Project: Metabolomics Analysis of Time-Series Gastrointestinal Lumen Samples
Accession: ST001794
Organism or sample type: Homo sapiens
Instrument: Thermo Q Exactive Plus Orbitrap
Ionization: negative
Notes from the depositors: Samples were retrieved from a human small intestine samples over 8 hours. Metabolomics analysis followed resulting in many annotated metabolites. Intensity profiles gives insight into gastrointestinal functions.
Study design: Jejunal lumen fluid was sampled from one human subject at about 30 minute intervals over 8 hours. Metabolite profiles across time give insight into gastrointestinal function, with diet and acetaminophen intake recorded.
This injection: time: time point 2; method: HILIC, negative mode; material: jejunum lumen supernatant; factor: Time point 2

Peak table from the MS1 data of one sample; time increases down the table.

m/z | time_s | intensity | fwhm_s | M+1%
87.007 | 682 | 5.9e4 | 2 | -
116.024 | 682 | 5.6e4 | 3 | -
116.024 | 683 | 6.0e4 | 2 | -
136.908 | 684 | 1.5e5 | 3 | -
164.835 | 684 | 2.2e5 | 7 | -
75.007 | 685 | 7.5e4 | 5 | -
78.957 | 685 | 7.0e4 | 6 | -
133.013 | 686 | 7.2e4 | 15 | -
87.007 | 687 | 7.1e4 | 8 | -
128.876 | 688 | 2.0e5 | 6 | -
132.866 | 689 | 4.9e5 | 11 | -
128.876 | 689 | 2.0e5 | 2 | -
102.955 | 689 | 6.2e4 | 23 | -
128.973 | 690 | 8.8e4 | 16 | -
124.039 | 690 | 5.6e4 | 59 | -
138.905 | 690 | 5.5e4 | 63 | -
102.947 | 691 | 2.5e5 | 2 | -
96.968 | 691 | 1.6e5 | 2 | -
96.968 | 691 | 1.9e5 | 5 | -
126.879 | 692 | 3.5e5 | 2 | -
164.835 | 692 | 2.7e5 | 7 | -
170.832 | 692 | 2.1e5 | 67 | -
172.829 | 692 | 1.1e5 | 67 | -
75.007 | 692 | 7.7e4 | 6 | -
132.866 | 692 | 4.9e5 | 3 | -
136.908 | 692 | 1.5e5 | 6 | -
152.977 | 692 | 2.2e5 | 17 | -
126.879 | 693 | 3.3e5 | 4 | -
89.023 | 693 | 2.6e5 | 20 | -
75.007 | 693 | 8.5e4 | 4 | -
170.869 | 694 | 4.4e5 | 80 | -
168.835 | 694 | 1.4e5 | 48 | -
87.007 | 694 | 6.3e4 | 1 | -
116.024 | 695 | 6.2e4 | 17 | -
132.866 | 695 | 5.1e5 | 3 | -
164.835 | 695 | 2.5e5 | 3 | -
128.876 | 695 | 2.1e5 | 3 | -
78.957 | 695 | 6.9e4 | 9 | -
87.007 | 696 | 6.2e4 | 2 | -
128.974 | 697 | 9.4e4 | 2 | -
132.866 | 697 | 5.1e5 | 4 | -
102.947 | 697 | 2.8e5 | 9 | -
228.959 | 697 | 1.7e5 | 40 | -
161.044 | 697 | 1.3e5 | 20 | -
306.937 | 697 | 7.3e4 | 59 | -
89.023 | 698 | 2.4e5 | 1 | -
96.968 | 698 | 1.8e5 | 10 | -
136.908 | 698 | 1.5e5 | 2 | -
75.007 | 698 | 8.1e4 | 3 | -
128.876 | 698 | 2.0e5 | 3 | -
87.007 | 699 | 6.4e4 | 3 | -
128.876 | 699 | 2.0e5 | 2 | -
89.023 | 700 | 2.3e5 | 2 | -
87.007 | 701 | 6.2e4 | 2 | -
126.879 | 701 | 3.3e5 | 7 | -
152.977 | 701 | 2.7e5 | 9 | -
210.948 | 701 | 6.7e4 | 36 | -
164.835 | 702 | 2.8e5 | 8 | -
336.858 | 702 | 7.1e4 | 80 | 12
102.947 | 702 | 2.6e5 | 2 | -
154.973 | 704 | 4.1e5 | 35 | -
89.023 | 704 | 2.4e5 | 6 | -
133.013 | 704 | 5.8e4 | 4 | -
144.942 | 704 | 5.3e4 | 112 | -
136.908 | 704 | 1.5e5 | 6 | -
184.949 | 704 | 6.6e4 | 36 | -
128.973 | 704 | 1.3e5 | 11 | -
116.024 | 704 | 6.4e4 | 4 | -
152.977 | 705 | 2.9e5 | 7 | -
75.007 | 705 | 7.5e4 | 5 | -
96.959 | 705 | 5.2e4 | 27 | -
126.879 | 705 | 3.3e5 | 4 | -
96.968 | 705 | 1.7e5 | 3 | -
188.932 | 705 | 6.4e4 | 127 | -
235.925 | 705 | 5.4e4 | 89 | -
128.876 | 706 | 2.1e5 | 6 | -
75.007 | 706 | 8.3e4 | 2 | -
87.007 | 706 | 6.5e4 | 3 | -
164.835 | 706 | 3.1e5 | 2 | -
128.877 | 707 | 1.9e5 | 2 | -
78.957 | 707 | 6.5e4 | 11 | -
136.908 | 707 | 1.4e5 | 3 | -
164.835 | 707 | 3.2e5 | 2 | -
204.955 | 708 | 1.8e5 | 45 | -
96.968 | 709 | 1.7e5 | 4 | -
132.866 | 709 | 5.1e5 | 4 | -
152.977 | 709 | 2.6e5 | 2 | -
116.024 | 709 | 6.2e4 | 6 | -
280.937 | 709 | 6.0e4 | 59 | -
98.905 | 709 | 5.3e4 | 62 | -
164.835 | 710 | 3.2e5 | 2 | -
128.876 | 710 | 1.8e5 | 3 | -
75.007 | 710 | 7.6e4 | 5 | -
152.977 | 711 | 2.3e5 | 6 | -
61.987 | 712 | 6.5e4 | 34 | -
126.879 | 712 | 3.0e5 | 2 | -
164.835 | 712 | 3.4e5 | 2 | -
126.879 | 713 | 2.9e5 | 2 | -
128.973 | 714 | 1.0e5 | 11 | -
128.877 | 714 | 1.8e5 | 1 | -
75.007 | 714 | 7.8e4 | 5 | -
187.860 | 714 | 5.3e4 | 145 | -
96.968 | 715 | 1.6e5 | 2 | -
132.866 | 715 | 5.2e5 | 2 | -
178.956 | 716 | 8.5e4 | 51 | -
102.955 | 716 | 8.0e4 | 2 | -
87.007 | 716 | 6.5e4 | 6 | -
164.835 | 717 | 3.6e5 | 2 | -
128.876 | 717 | 1.8e5 | 2 | 4
136.908 | 717 | 1.4e5 | 14 | -
102.947 | 718 | 2.4e5 | 6 | -
134.864 | 718 | 4.2e5 | 164 | -
136.862 | 718 | 1.6e5 | 182 | -
78.957 | 718 | 6.8e4 | 5 | -
75.007 | 719 | 7.1e4 | 2 | -
87.007 | 719 | 6.4e4 | 2 | -
101.023 | 721 | 5.4e4 | 9 | -
126.879 | 721 | 2.7e5 | 4 | -
96.968 | 721 | 1.6e5 | 9 | -
87.007 | 721 | 6.6e4 | 3 | -
75.007 | 721 | 7.9e4 | 2 | -
116.024 | 722 | 7.3e4 | 19 | -
102.947 | 723 | 2.3e5 | 2 | -
96.959 | 723 | 5.6e4 | 12 | -
102.955 | 723 | 1.1e5 | 6 | -
87.007 | 724 | 5.8e4 | 1 | -
164.835 | 725 | 4.0e5 | 12 | -
126.879 | 725 | 2.7e5 | 2 | -
75.007 | 725 | 7.8e4 | 8 | -
102.955 | 725 | 1.1e5 | 2 | -
87.007 | 726 | 6.3e4 | 2 | -
78.957 | 727 | 5.9e4 | 3 | -
126.879 | 727 | 2.5e5 | 2 | -
136.908 | 727 | 1.3e5 | 12 | -
102.955 | 727 | 1.1e5 | 2 | -
61.987 | 728 | 7.3e4 | 15 | -
87.007 | 728 | 6.4e4 | 2 | -
101.023 | 728 | 5.3e4 | 2 | -
102.955 | 729 | 1.3e5 | 3 | -
126.879 | 729 | 2.5e5 | 2 | -
102.947 | 729 | 2.2e5 | 5 | -
96.968 | 729 | 1.6e5 | 2 | -
61.987 | 729 | 8.2e4 | 5 | -
87.007 | 730 | 6.0e4 | 2 | -
87.007 | 731 | 5.5e4 | 1 | -
75.007 | 731 | 7.2e4 | 4 | -
126.879 | 731 | 2.3e5 | 2 | -
96.968 | 732 | 1.6e5 | 2 | -
101.023 | 732 | 5.6e4 | 11 | -
126.879 | 733 | 2.3e5 | 1 | -
87.007 | 733 | 6.6e4 | 3 | -
128.876 | 733 | 1.5e5 | 5 | -
126.879 | 734 | 2.2e5 | 1 | -
132.866 | 734 | 4.4e5 | 2 | -
96.968 | 734 | 1.6e5 | 7 | -
96.959 | 734 | 5.9e4 | 9 | -
102.955 | 735 | 1.6e5 | 6 | -
126.879 | 736 | 2.2e5 | 3 | -
61.987 | 737 | 8.4e4 | 1 | -
75.007 | 737 | 7.3e4 | 9 | -
128.876 | 737 | 1.4e5 | 5 | -
78.957 | 737 | 6.7e4 | 8 | -
161.044 | 738 | 1.2e5 | 12 | -
87.007 | 738 | 6.8e4 | 5 | -
126.879 | 739 | 2.1e5 | 2 | -
61.987 | 739 | 9.7e4 | 1 | -
116.024 | 739 | 5.9e4 | 5 | -
136.908 | 740 | 1.2e5 | 5 | -
87.007 | 740 | 6.7e4 | 1 | -
126.879 | 741 | 2.1e5 | 1 | -
96.968 | 741 | 1.6e5 | 6 | -
104.952 | 741 | 6.0e4 | 21 | -
128.877 | 742 | 1.2e5 | 1 | -
102.947 | 742 | 1.9e5 | 4 | -
61.987 | 742 | 9.7e4 | 2 | -
87.007 | 742 | 6.6e4 | 2 | -
116.927 | 743 | 8.2e4 | 60 | -
116.024 | 743 | 5.6e4 | 1 | -
258.915 | 743 | 1.1e5 | 103 | -
126.879 | 743 | 2.0e5 | 2 | -
104.952 | 744 | 6.8e4 | 2 | -
146.937 | 744 | 5.1e5 | 4 | -
78.957 | 744 | 6.6e4 | 12 | -
61.987 | 745 | 9.4e4 | 1 | -
116.927 | 745 | 8.1e4 | 1 | -
116.024 | 745 | 6.2e4 | 2 | -
128.877 | 746 | 1.2e5 | 3 | -
116.024 | 746 | 6.0e4 | 1 | 9
132.866 | 746 | 4.3e5 | 3 | -
102.947 | 746 | 1.7e5 | 2 | -
75.007 | 746 | 7.5e4 | 4 | -
104.952 | 746 | 7.4e4 | 4 | -
87.007 | 746 | 6.9e4 | 4 | -
132.866 | 747 | 4.1e5 | 1 | -
61.987 | 747 | 1.0e5 | 2 | -
87.007 | 747 | 6.9e4 | 3 | -
102.947 | 748 | 1.7e5 | 14 | -
61.987 | 748 | 9.9e4 | 1 | -
116.024 | 749 | 5.5e4 | 2 | -
128.877 | 749 | 1.2e5 | 3 | -
